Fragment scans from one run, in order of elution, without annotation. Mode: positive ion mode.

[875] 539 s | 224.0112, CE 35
# mz|abundance
182.967|100
207.060|69
208.018|64
206.106|29
153.087|23
210.087|21
209.030|17
165.014|16
205.168|16
196.142|14
195.136|14
152.129|10
200.842|10
178.065|7
138.884|6
164.031|4
154.025|4
180.154|3
137.097|3
178.979|3
197.144|3
216.959|2

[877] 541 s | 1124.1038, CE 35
# mz|abundance
991.054|100
780.234|61
992.062|19
879.087|14

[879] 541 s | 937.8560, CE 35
# mz|abundance
931.834|100
919.856|69
417.309|46
891.719|46
801.117|29
919.133|28
916.580|21
850.353|19
779.206|19

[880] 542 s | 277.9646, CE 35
# mz|abundance
235.166|100
236.183|27
237.008|20
259.126|7
260.102|6
233.221|5
231.928|4
248.019|4
249.958|4
231.115|3
260.950|3
222.158|3
221.018|3
248.875|3
241.012|3
254.727|2
218.903|2
159.117|2
144.054|1
137.017|1
190.108|1
151.162|1

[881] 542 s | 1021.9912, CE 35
# mz|abundance
890.157|100
778.197|57
779.097|17
891.115|16
790.291|13
454.273|13
758.054|13
546.215|10
666.280|9
646.194|9
567.451|8
453.061|8
555.008|8
791.286|8
908.102|5
667.186|5
735.843|3
770.001|2

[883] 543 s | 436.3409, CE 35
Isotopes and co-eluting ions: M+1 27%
# mz|abundance
391.131|100
390.480|11
148.895|3
418.004|3
427.005|2
260.917|2
278.776|2
394.973|1
363.921|1
376.158|1
260.026|1

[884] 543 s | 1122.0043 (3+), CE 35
# mz|abundance
990.161|100
890.215|28
878.151|23
778.158|19
991.259|15
767.212|8
765.936|5
879.263|5
779.087|3
666.186|3
790.182|3
970.118|2
678.029|2
566.451|2
891.130|2
667.030|2
679.273|2
857.928|2
655.485|2
758.224|1
644.258|1
1003.890|1

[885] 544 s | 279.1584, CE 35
# mz|abundance
166.967|100
204.887|95
149.052|45
237.962|33
261.176|18
237.123|13
221.190|8
218.935|7
223.076|6
204.209|6
234.031|6
243.298|5
219.877|5
232.878|4
193.068|4
197.089|4
269.798|4
251.274|4
208.075|4
173.950|3
262.053|3
234.849|3

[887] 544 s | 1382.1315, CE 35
# mz|abundance
1308.606|100

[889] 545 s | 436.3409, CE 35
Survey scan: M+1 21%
# mz|abundance
391.156|100
390.483|21
394.875|2
417.920|2
413.075|2
148.956|2
415.125|2
410.924|1
254.078|1
230.256|1

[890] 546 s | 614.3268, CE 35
# mz|abundance
569.977|100
555.144|43
553.814|39
595.920|39
551.742|22
567.958|21
485.468|17
567.055|16
604.206|15
550.571|14
508.008|12
582.337|8
288.154|7
524.103|6

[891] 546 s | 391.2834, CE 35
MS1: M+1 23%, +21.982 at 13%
# mz|abundance
148.972|100
167.057|20
149.910|17
279.270|17
346.733|17
280.084|9
374.906|9
374.109|8
261.040|7
360.079|6
364.050|6
168.075|6
380.115|5
248.090|4
350.917|3
261.732|3
319.342|3
278.187|3
295.829|3
236.124|2
195.074|2
245.023|1

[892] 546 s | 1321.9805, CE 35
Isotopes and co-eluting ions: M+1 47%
# mz|abundance
1090.109|100
1190.184|100
978.082|40
990.292|29
1078.028|28
878.189|26
879.349|14
1191.293|8
979.103|7
1170.007|7
866.352|7
766.271|6
666.012|5
1091.022|5
958.173|5
1108.184|4
966.448|3
1208.425|3
442.964|3
655.684|3
746.097|2
846.279|2

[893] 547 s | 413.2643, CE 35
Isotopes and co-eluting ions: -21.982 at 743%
# mz|abundance
301.251|100
395.326|53
390.932|23
371.935|16
189.003|13
323.180|11
285.261|9
320.975|9
264.073|9
395.994|7
334.045|6
171.008|6
389.040|6
215.151|5
254.776|5
277.218|5
368.185|4
349.842|4
315.151|4
217.193|4
154.842|4
332.935|4

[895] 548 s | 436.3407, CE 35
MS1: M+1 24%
# mz|abundance
391.039|100
148.953|4
395.112|4
278.991|3
260.160|1
251.258|1
260.778|1
418.471|1

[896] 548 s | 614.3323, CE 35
# mz|abundance
595.788|100
603.529|79
567.360|71
599.381|58
581.167|54
524.093|50
569.495|49
307.371|49
584.092|38
571.904|32
568.058|28
208.062|26
516.796|25
534.150|20

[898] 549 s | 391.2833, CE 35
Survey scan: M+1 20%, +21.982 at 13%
# mz|abundance
149.015|100
149.990|39
280.015|35
167.032|30
374.075|24
167.978|20
383.188|10
383.923|9
302.910|8
260.193|8
371.227|7
381.987|7
260.948|7
349.079|7
351.137|6
372.943|6
332.783|6
379.034|5
365.299|5
314.258|4
335.147|4
190.139|3

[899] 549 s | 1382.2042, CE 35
# mz|abundance
1358.457|100
1345.987|39
1353.414|11

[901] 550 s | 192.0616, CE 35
# mz|abundance
151.020|100
174.147|95
164.104|81
176.962|52
180.040|24
175.043|20
146.046|20
146.866|18
150.021|18
118.878|15
130.074|8
135.056|7
107.912|6
148.079|6
162.164|5
144.016|5
129.140|5
149.157|5
169.048|4
71.102|3
84.075|3
118.010|2

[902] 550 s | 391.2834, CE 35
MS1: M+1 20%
# mz|abundance
149.103|100
167.003|34
150.085|32
279.288|30
280.165|23
374.131|17
336.365|10
375.245|10
351.258|10
386.711|9
370.004|7
182.948|7
379.931|6
289.026|6
368.843|5
168.080|5
354.021|5
214.123|4
345.872|4
305.241|4
265.277|3
295.299|3

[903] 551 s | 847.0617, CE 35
# mz|abundance
551.827|100
830.177|53
801.319|43

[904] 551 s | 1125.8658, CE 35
# mz|abundance
1074.314|100
1045.464|57
761.931|51
894.194|41
891.306|39
892.189|39
1122.978|38
1075.592|38
1069.367|29

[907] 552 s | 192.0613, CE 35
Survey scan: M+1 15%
# mz|abundance
150.926|100
174.036|72
156.151|44
163.912|28
180.007|22
176.903|20
175.095|15
173.145|11
136.003|10
148.044|10
146.056|8
147.065|8
119.029|7
168.952|5
165.881|5
177.936|4
120.925|4
133.094|4
130.167|3
176.135|3
96.011|3
98.068|3

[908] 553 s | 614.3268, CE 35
# mz|abundance
567.974|100
595.348|69
577.300|55
545.026|43
565.970|39
600.996|36
581.925|36
541.698|34
593.776|21
587.081|19
379.455|16
606.030|14
470.331|14
529.594|11
517.929|10
597.056|9
316.161|9
584.953|9
586.277|8
499.003|8
386.035|8
527.009|7

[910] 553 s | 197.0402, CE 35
# mz|abundance
150.996|100
155.913|42
179.152|30
184.872|10
104.956|9
154.861|8
140.980|8
176.211|7
139.081|7
138.085|6
153.084|6
119.038|5
135.085|5
169.123|4
152.022|3
167.039|3
109.940|3
81.051|2
132.962|2
175.085|2
180.199|2
137.056|2

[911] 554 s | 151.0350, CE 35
# mz|abundance
109.927|100
127.913|6

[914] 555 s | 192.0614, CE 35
# mz|abundance
150.941|100
156.120|71
174.105|58
171.140|43
164.050|40
180.185|28
135.900|16
148.135|14
168.939|11
150.031|11
176.916|9
119.022|7
146.175|6
184.225|4
185.937|3
107.131|2
109.132|2
179.020|2
132.846|2
68.049|2
124.952|1
110.049|1

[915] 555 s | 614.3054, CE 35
# mz|abundance
568.072|100
585.014|58
499.810|18
585.820|18
515.950|17
601.122|13
586.931|13
591.266|12
596.030|12
498.972|11
568.918|10
557.088|10
584.088|9
560.264|8
595.195|7
386.104|7
599.914|5
500.829|5
525.043|4
570.015|4
558.062|3
413.977|3

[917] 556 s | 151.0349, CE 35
# mz|abundance
109.935|100
127.864|6

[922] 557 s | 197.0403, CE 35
# mz|abundance
156.016|100
151.039|90
179.043|36
152.950|25
173.889|22
168.975|19
104.906|15
139.062|12
154.983|10
118.989|8
154.119|7
176.903|7
136.825|7
176.135|7
137.845|6
151.989|5
186.891|4
141.138|4
110.002|4
135.096|3
109.141|3
78.998|3

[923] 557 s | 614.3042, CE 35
# mz|abundance
567.929|100
585.439|27
568.963|10
584.588|9
586.211|7
500.896|4
498.849|3
385.700|2
517.216|2
596.108|2
500.198|2
572.535|2
600.923|2
587.337|1
518.694|1
573.211|1
541.225|1
540.056|1

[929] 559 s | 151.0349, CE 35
# mz|abundance
109.916|100
127.941|6

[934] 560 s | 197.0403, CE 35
# mz|abundance
155.991|100
151.039|24
154.875|17
169.059|15
173.963|14
179.110|14
153.056|13
139.129|9
104.986|8
153.992|8
151.955|3
118.916|3
127.070|2
110.017|2
184.991|2
191.933|2
186.845|2
167.988|2
176.203|2
167.084|2
170.115|2
89.036|1

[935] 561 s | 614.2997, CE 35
# mz|abundance
567.956|100
585.036|38
585.754|17
569.005|12
586.646|7
499.546|3
500.250|2
583.862|2
501.040|2
588.859|2
566.486|1
498.114|1
385.029|1

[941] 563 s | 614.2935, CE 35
# mz|abundance
567.950|100
585.010|31
585.785|19
569.002|9
584.008|5
499.843|4
586.577|4
587.359|2
596.050|2
582.838|2
588.767|1
454.085|1
500.956|1

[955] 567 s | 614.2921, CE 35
# mz|abundance
567.922|100
585.308|47
568.939|5
584.472|4
583.825|3
586.699|3
500.077|2
566.028|1
596.018|1

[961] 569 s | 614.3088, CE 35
# mz|abundance
567.900|100
585.294|51
584.054|4
568.997|3
595.950|2
499.929|1
583.366|1
540.049|1
501.072|1

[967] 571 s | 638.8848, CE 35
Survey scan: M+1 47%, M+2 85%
# mz|abundance
524.928|100
410.983|7

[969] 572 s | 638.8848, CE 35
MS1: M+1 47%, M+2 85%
# mz|abundance
526.961|100
526.015|69
525.048|29
413.036|6
412.088|4
411.080|4

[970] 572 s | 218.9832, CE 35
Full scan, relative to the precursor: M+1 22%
# mz|abundance
200.854|100
191.166|1
178.077|1

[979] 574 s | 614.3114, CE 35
# mz|abundance
567.919|100
585.303|57
569.058|3
583.739|2
500.059|1

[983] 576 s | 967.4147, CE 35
# mz|abundance
646.607|100
944.394|66
952.875|58
581.419|56
937.924|45
906.734|42
821.111|41
874.974|41
960.450|40
639.115|34
920.818|34
569.126|33
868.921|32
949.147|30
582.290|29
607.186|28
614.978|28
921.711|23
889.612|22
530.179|21
641.997|20
739.022|19

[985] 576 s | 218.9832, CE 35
# mz|abundance
200.855|100

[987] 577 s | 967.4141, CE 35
# mz|abundance
840.340|100
852.797|95
959.238|70
866.831|55
948.819|53
639.050|45
642.941|39
729.723|27
939.979|25
853.564|21
854.239|19
900.627|18
737.041|18
756.920|14
922.026|12
625.209|12
921.408|10
539.582|4

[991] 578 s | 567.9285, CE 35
# mz|abundance
454.013|100
453.002|91
470.506|48
452.069|36
469.346|20
451.149|12
540.014|11
538.983|7
467.961|6
522.027|5
521.062|4
524.995|4
494.902|3
544.655|3
512.042|3
455.173|3
496.891|2
513.035|2
493.366|2
495.918|2
494.083|2
523.026|2

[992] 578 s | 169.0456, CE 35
# mz|abundance
128.012|100
145.894|7
126.859|2
151.081|2
125.107|1
141.064|1

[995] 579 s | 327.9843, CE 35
# mz|abundance
213.890|100
281.122|98
282.108|97
269.153|62
183.029|50
213.256|49
299.092|48
233.029|48
271.202|48
215.081|45
309.195|41
309.955|37
231.834|28
300.877|28
285.283|22
286.194|20
297.866|19
311.100|18
169.950|18
283.259|18
318.845|18
299.990|16

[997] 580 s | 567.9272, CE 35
# mz|abundance
453.955|100
452.998|96
470.551|41
452.057|34
469.689|17
450.949|14
539.972|10
468.727|6
538.945|5
521.998|4
524.993|3
521.086|3
467.837|2
455.002|2
494.074|2
492.924|2
494.992|2
472.886|2
556.965|1
466.807|1
512.182|1
541.261|1

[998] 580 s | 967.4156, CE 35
# mz|abundance
852.626|100
948.782|83
851.711|66
646.267|44
868.841|41
738.743|39
589.713|37
853.806|35
874.871|33
737.368|33
928.411|32
939.706|32
923.018|31
642.155|30
410.835|30
920.261|29
866.889|29
414.066|26
942.895|25
938.208|25
582.958|21
581.997|17

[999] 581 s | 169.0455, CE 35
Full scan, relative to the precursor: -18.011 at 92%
# mz|abundance
128.004|100
145.901|8
126.993|2
125.002|1

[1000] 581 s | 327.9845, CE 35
# mz|abundance
213.964|100
282.128|72
182.993|58
231.941|56
233.171|49
311.113|48
269.155|45
310.104|45
309.144|42
299.105|40
280.894|37
284.090|31
270.164|27
215.019|27
152.871|19
250.971|19
300.005|19
200.973|18
243.980|16
169.990|14
282.905|14
225.059|13

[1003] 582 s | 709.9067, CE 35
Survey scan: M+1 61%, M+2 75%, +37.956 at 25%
# mz|abundance
596.871|100
665.089|37
665.893|32
637.151|29
595.009|28
543.065|17
664.038|14
483.160|13
649.865|12
633.829|10
681.121|9
328.920|9
529.218|7
597.828|6
612.663|6
655.039|6
429.029|6
414.157|5
565.236|5
591.033|4
614.083|4
638.233|3

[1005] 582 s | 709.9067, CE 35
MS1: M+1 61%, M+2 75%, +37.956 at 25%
# mz|abundance
597.084|100
598.012|96
665.885|67
665.201|45
596.042|40
638.057|37
655.018|28
684.251|25
568.802|23
606.079|17
682.974|17
567.035|16
640.114|16
638.754|15
609.589|15
657.633|15
565.858|14
667.172|12
603.687|12
617.235|12
384.180|9
582.096|8

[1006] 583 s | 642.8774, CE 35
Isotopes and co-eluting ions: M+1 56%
# mz|abundance
527.936|100
528.930|73
526.994|58
525.987|17
412.999|7
414.056|5
415.040|3
412.016|3
525.150|2
410.960|1

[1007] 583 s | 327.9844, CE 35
# mz|abundance
213.918|100
183.046|59
215.068|33
281.278|33
283.136|32
310.157|31
271.246|29
268.722|28
282.000|27
299.102|24
232.976|22
231.790|19
253.730|19
317.706|19
227.945|16
287.045|14
270.232|13
300.094|13
309.281|10
287.799|10
315.119|10
319.712|10

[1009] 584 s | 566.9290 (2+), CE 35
# mz|abundance
452.964|100
470.524|32
451.992|31
451.022|19
469.669|17
468.717|15
539.024|6
584.282|5
537.960|2
510.928|2
492.813|2
454.011|1
583.288|1

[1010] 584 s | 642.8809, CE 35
# mz|abundance
527.954|100
528.916|74
526.992|60
525.984|20
413.038|5
414.100|4
415.025|3
411.998|2
525.058|2
411.103|1

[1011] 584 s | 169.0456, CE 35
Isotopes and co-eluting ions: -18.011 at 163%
# mz|abundance
128.018|100
145.964|8
125.100|2
140.994|1

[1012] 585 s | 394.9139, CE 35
# mz|abundance
353.106|100
349.132|83
281.150|80
377.119|63
280.000|54
371.001|53
278.976|50
336.986|46
351.195|36
376.459|34
338.260|33
366.321|32
298.994|27
367.202|27
378.305|23
284.741|23
319.065|19
365.291|17
298.115|15
348.190|15
321.320|15
385.080|14

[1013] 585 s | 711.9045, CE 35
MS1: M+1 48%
# mz|abundance
597.085|100
598.053|57
665.763|40
596.241|31
484.122|31
483.025|29
683.784|27
655.206|15
675.832|14
666.531|13
682.970|12
615.172|11
653.775|10
594.975|9
567.194|8
656.730|8
612.523|7
686.009|7
639.038|6
566.047|6
610.980|5
584.571|5

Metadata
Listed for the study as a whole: Petroselinum crispum, blank sample
Instrument: LTQ-FT (Thermo Fisher Scientific)
This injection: cultivar: Paramount; treatment: cultivation shelf grown; organism: Petroselinum crispum; tissue: root
Title: LC-MS analysis of parsley
Accession: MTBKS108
